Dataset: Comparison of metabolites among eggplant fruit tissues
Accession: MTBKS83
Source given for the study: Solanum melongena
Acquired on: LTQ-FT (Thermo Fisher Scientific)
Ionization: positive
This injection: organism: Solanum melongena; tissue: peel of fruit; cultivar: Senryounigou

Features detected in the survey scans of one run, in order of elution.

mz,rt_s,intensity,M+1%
1133.791,2764,1.4e3,-
699.496,2764,1.3e3,-
707.487,2764,9.5e2,-
711.516,2764,8.3e2,-
708.418,2764,8.0e2,-
1118.597,2764,7.1e2,-
739.494,2764,7.0e2,-
379.030,2764,7.0e2,-
376.015,2764,7.0e2,-
932.631,2767,2.8e3,51
376.019,2770,2.1e3,-
573.489,2770,8.5e2,-
716.524,2770,8.4e2,-
1119.858,2770,5.9e2,-
188.018,2773,8.4e2,-
591.498,2776,2.0e3,-
1133.833,2776,1.2e3,-
1121.731,2776,9.3e2,-
810.352,2776,6.7e2,-
376.010,2776,5.7e2,-
541.282,2778,1.6e3,-
378.007,2778,8.5e2,-
610.309,2778,6.3e2,-
1120.684,2778,5.9e2,-
810.830,2778,5.8e2,-
540.958,2778,5.2e2,-
754.475,2781,2.0e3,-
308.001,2781,1.2e3,-
378.051,2781,8.4e2,-
235.169,2781,5.3e2,-
235.164,2784,5.2e2,-
379.039,2787,3.0e3,-
378.016,2787,2.3e3,-
1119.663,2787,7.6e2,-
610.258,2787,6.4e2,-
765.535,2790,3.8e3,-
1123.593,2790,1.5e3,64
710.484,2790,1.2e3,-
699.596,2790,1.2e3,-
188.017,2790,9.2e2,-
309.998,2790,8.7e2,-
764.492,2790,8.2e2,-
765.575,2790,6.4e2,-
724.512,2790,6.3e2,-
708.452,2790,5.0e2,-
747.505,2792,3.8e3,43
1133.661,2792,9.1e2,-
1103.755,2792,7.4e2,-
585.429,2792,6.9e2,-
1132.877,2792,6.8e2,-
189.015,2792,5.7e2,-
378.038,2795,2.9e3,-
764.553,2795,1.3e3,-
585.476,2795,7.8e2,-
1147.758,2798,8.3e2,-
1139.697,2801,1.8e3,-
607.265,2801,1.1e3,-
609.268,2801,1.1e3,-
766.538,2801,1.0e3,-
764.513,2801,9.9e2,-
304.640,2801,9.1e2,-
726.498,2801,7.6e2,-
1134.797,2801,7.0e2,-
1119.554,2801,6.4e2,-
249.206,2803,5.8e2,-
307.227,2806,1.5e3,-
866.256,2806,1.2e3,-
506.254,2809,2.8e3,-
520.270,2809,1.3e3,-
1124.709,2812,2.7e3,-
1120.754,2812,1.3e3,-
712.537,2812,8.7e2,-
1132.572,2812,7.3e2,-
540.594,2812,7.0e2,-
724.529,2812,6.2e2,-
551.341,2812,6.1e2,-
380.013,2812,4.9e2,-
1125.627,2818,6.6e2,-
610.298,2818,5.7e2,-
708.421,2818,4.9e2,-
1139.483,2820,7.8e2,-
1141.752,2820,7.0e2,-
1134.709,2823,7.3e2,-
117.589,2823,6.7e2,-
707.444,2823,5.6e2,-
570.309,2823,4.2e2,-
540.612,2826,2.7e3,-
1132.655,2826,1.1e3,60
1120.697,2826,8.5e2,-
562.321,2826,6.2e2,-
724.564,2826,6.0e2,-
1101.864,2826,4.3e2,-
236.185,2829,1.8e3,-
188.018,2829,5.5e2,-
377.043,2832,9.2e2,-
509.269,2832,8.4e2,-
1120.786,2832,7.8e2,-
559.343,2832,7.3e2,-
1119.857,2832,7.1e2,-
189.016,2832,5.6e2,-
810.394,2835,7.1e2,-
711.480,2838,6.2e2,-
1119.653,2840,6.8e2,-
377.022,2840,6.0e2,-
509.306,2840,4.4e2,-
1118.598,2843,6.3e2,105
1103.655,2843,6.3e2,-
380.048,2843,5.2e2,-
378.016,2846,1.7e3,-
391.261,2846,8.7e2,-
729.527,2846,6.6e2,-
703.510,2849,8.5e2,-
379.032,2849,6.6e2,-
1132.877,2849,5.5e2,-
810.895,2849,5.3e2,-
708.417,2851,6.3e2,-
1133.615,2851,5.7e2,-
195.641,2854,1.3e3,-
1121.731,2854,7.1e2,-
391.306,2854,5.5e2,-
491.277,2856,1.1e3,-
728.569,2856,7.2e2,-
510.291,2859,1.1e3,-
509.298,2859,9.3e2,-
435.261,2859,6.1e2,-
391.274,2862,4.1e3,28
378.016,2862,1.8e3,-
195.641,2862,1.6e3,-
526.314,2862,1.5e3,-
308.001,2862,1.3e3,-
1119.818,2862,1.0e3,-
392.267,2862,9.2e2,-
540.620,2862,6.3e2,-
509.276,2862,6.0e2,-
195.644,2862,4.4e2,-
391.295,2864,2.7e3,-
391.301,2864,1.1e3,-
710.483,2864,8.8e2,-
392.272,2864,8.4e2,-
1119.602,2864,6.3e2,-
189.015,2864,6.1e2,-
391.291,2867,3.7e3,-
376.032,2867,1.8e3,-
195.639,2867,1.0e3,-
611.287,2867,9.4e2,-
1125.769,2867,9.3e2,-
569.805,2867,7.5e2,-
188.017,2869,1.0e3,-
810.329,2869,6.3e2,-
724.423,2869,5.7e2,-
435.251,2872,3.0e3,-
376.019,2872,1.9e3,-
1134.710,2872,7.8e2,-
709.471,2874,1.4e3,-
1102.621,2874,8.7e2,-
708.435,2874,8.3e2,-
1118.553,2874,6.4e2,-
380.012,2874,4.9e2,-
392.294,2877,8.4e2,-
1102.579,2877,7.5e2,-
1124.785,2879,1.1e3,-
378.050,2885,8.7e2,-
380.025,2885,8.0e2,-
626.279,2885,7.0e2,-
378.016,2888,2.2e3,-
811.920,2888,1.3e3,-
1141.611,2888,1.1e3,-
810.873,2888,1.0e3,-
1139.525,2888,1.0e3,-
117.589,2888,8.4e2,-
551.341,2888,5.4e2,-
377.041,2890,2.7e3,-
378.044,2890,1.4e3,-
382.029,2890,1.3e3,-
304.641,2890,1.2e3,-
309.998,2890,9.7e2,-
188.018,2890,7.8e2,-
378.007,2890,5.5e2,-
376.029,2893,3.2e3,-
376.019,2893,2.6e3,-
625.458,2893,2.6e3,-
381.036,2893,2.0e3,-
842.672,2893,1.8e3,-
716.523,2893,1.7e3,-
712.499,2893,1.6e3,-
703.510,2893,1.6e3,-
1101.580,2893,1.6e3,-
1135.750,2893,1.2e3,-
569.827,2893,1.0e3,-
569.806,2893,1.0e3,-
871.521,2893,9.4e2,-
609.242,2893,9.2e2,-
1132.615,2893,8.6e2,-
810.961,2893,8.0e2,-
1118.595,2893,7.6e2,-
728.523,2896,4.1e3,-
1142.660,2896,3.0e3,-
871.574,2896,2.9e3,89
1101.786,2896,2.2e3,-
1123.591,2896,2.2e3,-
378.021,2896,2.1e3,-
1019.750,2896,2.0e3,-
380.038,2896,1.7e3,-
1124.764,2896,1.7e3,-
376.048,2896,1.6e3,-
380.042,2896,1.4e3,-
1102.605,2896,1.4e3,-
1101.828,2896,1.2e3,64
595.472,2896,1.2e3,-
1123.862,2896,1.0e3,86
1125.563,2896,1.0e3,-
1141.574,2896,9.8e2,-
1140.533,2896,9.7e2,-
724.529,2896,8.4e2,-
1103.757,2896,8.2e2,-
561.841,2896,7.8e2,-
376.053,2896,7.3e2,-
687.496,2898,1.0e3,-
1081.610,2898,1.0e3,-
1123.475,2898,7.3e2,-
728.506,2898,6.6e2,-
379.032,2898,6.6e2,-
378.016,2901,2.0e3,-
1104.708,2901,1.3e3,-
1139.479,2901,1.2e3,-
724.457,2901,1.0e3,-
570.308,2901,7.8e2,-
711.481,2901,7.8e2,-
724.470,2901,6.6e2,-
610.260,2904,1.0e3,-
1125.517,2904,9.0e2,-
843.675,2909,8.6e2,-
778.499,2912,8.8e2,-
729.526,2915,1.2e3,-
810.874,2915,8.0e2,-
707.414,2915,6.8e2,-
378.009,2918,5.8e2,-
570.827,2918,5.7e2,-
1124.600,2921,1.6e3,-
810.459,2921,6.8e2,-
189.015,2921,5.9e2,-
235.177,2926,2.0e3,-
1118.629,2926,9.4e2,-
1141.576,2926,7.7e2,-
1123.589,2929,1.8e3,-
1126.710,2929,1.3e3,-
1146.754,2929,9.1e2,-
541.282,2929,8.8e2,-
562.322,2929,8.5e2,-
778.563,2929,8.3e2,-
1140.528,2929,7.9e2,-
309.242,2929,7.8e2,-
1132.614,2929,7.3e2,-
1134.793,2929,6.2e2,-
391.278,2932,5.4e2,-
810.326,2932,4.9e2,-
779.507,2932,4.6e2,-
378.016,2935,1.6e3,-
811.371,2935,4.8e2,-
188.014,2935,3.6e2,-
607.292,2938,3.4e3,-
608.295,2938,3.3e3,-
721.453,2938,3.2e3,39
738.479,2938,2.7e3,45
702.214,2938,2.5e3,53
551.854,2938,1.2e3,-
711.479,2938,7.1e2,-
570.326,2941,8.3e2,-
1133.874,2941,6.6e2,-
607.266,2943,1.3e3,-
608.268,2943,8.7e2,-
707.417,2943,7.0e2,-
699.495,2943,6.7e2,-
1139.824,2943,6.6e2,-
1101.551,2943,5.7e2,-
1119.663,2943,5.3e2,-
379.046,2943,5.2e2,-
609.319,2943,5.2e2,-
391.302,2943,4.3e2,-
117.590,2946,4.0e2,-
840.547,2949,1.3e3,-
1121.732,2949,7.9e2,-
611.289,2949,7.0e2,-
745.503,2949,5.0e2,-
378.016,2956,1.4e3,-
236.179,2956,7.0e2,-
382.029,2958,8.7e2,-
1118.860,2958,8.2e2,-
1133.710,2961,1.6e3,-
1102.614,2961,9.0e2,-
724.456,2961,7.2e2,-
1140.785,2961,6.6e2,-
724.420,2961,5.7e2,-
379.028,2961,5.2e2,-
728.558,2961,4.9e2,-
1124.780,2964,1.4e3,-
1133.662,2964,9.1e2,-
1123.432,2964,8.2e2,-
1123.860,2964,7.7e2,-
709.504,2964,7.5e2,-
569.817,2964,7.2e2,-
376.015,2964,4.8e2,-
733.566,2967,2.0e3,-
1103.787,2967,7.9e2,-
117.589,2967,6.6e2,-
1119.629,2967,6.3e2,-
280.264,2970,3.1e3,-
732.563,2970,2.6e3,-
309.998,2970,1.1e3,-
570.827,2970,7.4e2,-
810.351,2970,6.2e2,-
968.594,2973,1.4e3,-
810.391,2973,8.8e2,-
687.496,2973,8.1e2,-
1139.525,2973,6.8e2,-
1134.795,2973,6.6e2,-
1118.628,2975,1.1e3,-
711.517,2975,4.7e2,-
378.016,2978,1.4e3,-
717.526,2978,8.7e2,-
376.053,2978,8.5e2,-
561.839,2978,6.4e2,-
1133.575,2978,5.3e2,-
378.045,2981,1.0e3,-
708.434,2981,4.4e2,-
1123.594,2984,1.7e3,-
778.498,2984,9.1e2,-
1101.827,2984,7.7e2,-
1119.654,2984,5.6e2,-
810.395,2990,5.6e2,-
1119.600,2993,5.8e2,-
610.271,2993,4.4e2,-
540.613,2995,2.6e3,-
378.016,2995,1.5e3,-
308.001,2995,1.0e3,-
1120.696,2995,9.4e2,-
1134.709,2995,7.0e2,-
1103.755,2995,6.2e2,-
707.416,2995,5.4e2,-
1132.613,2995,5.1e2,-
1133.868,2995,4.4e2,-
376.019,2998,1.7e3,-
1125.521,2998,8.4e2,-
778.581,2998,5.8e2,-
1124.474,2998,5.8e2,191
1123.595,3001,1.9e3,92
811.922,3001,1.0e3,-
1102.630,3001,8.4e2,-
380.012,3001,6.8e2,-
1101.351,3001,5.5e2,-
540.947,3004,2.6e3,-
850.252,3004,1.2e3,-
609.243,3004,6.6e2,-
824.552,3007,1.3e3,-
1125.709,3010,1.7e3,-
435.251,3010,1.2e3,-
379.031,3010,5.8e2,-
236.185,3013,1.7e3,-
1140.528,3013,7.1e2,-
778.517,3013,6.4e2,-
376.019,3015,1.6e3,-
541.281,3015,1.6e3,-
1143.664,3015,7.1e2,-
699.496,3015,6.8e2,-
1123.590,3018,1.5e3,81
1123.433,3018,5.9e2,285
1124.783,3021,1.6e3,-
1133.834,3021,1.2e3,-
1141.619,3021,1.2e3,-
1119.556,3021,5.0e2,-
610.233,3021,4.8e2,-
1119.696,3024,2.3e3,-
1141.577,3024,6.3e2,-
1133.792,3027,1.1e3,-
562.322,3027,7.8e2,-
377.044,3027,7.4e2,-
510.356,3029,1.2e3,-
607.265,3032,8.8e2,-
1133.709,3035,1.6e3,-
117.589,3035,7.9e2,-
810.829,3035,5.3e2,-
569.851,3038,5.2e2,-
1134.794,3038,4.3e2,-
1125.772,3038,4.2e2,-
1120.696,3041,1.1e3,-
1132.570,3041,7.8e2,-
1132.613,3041,7.7e2,71
1102.642,3044,8.6e2,-
378.016,3047,1.6e3,-
726.496,3047,7.6e2,-
610.298,3047,6.0e2,-
236.178,3047,4.8e2,-
1087.683,3049,7.1e2,-
378.039,3052,2.4e3,-
1102.868,3052,5.0e2,-
687.496,3055,9.5e2,-
710.484,3058,1.6e3,-
1123.622,3058,1.5e3,-
796.595,3058,1.2e3,-
1124.587,3058,9.2e2,-
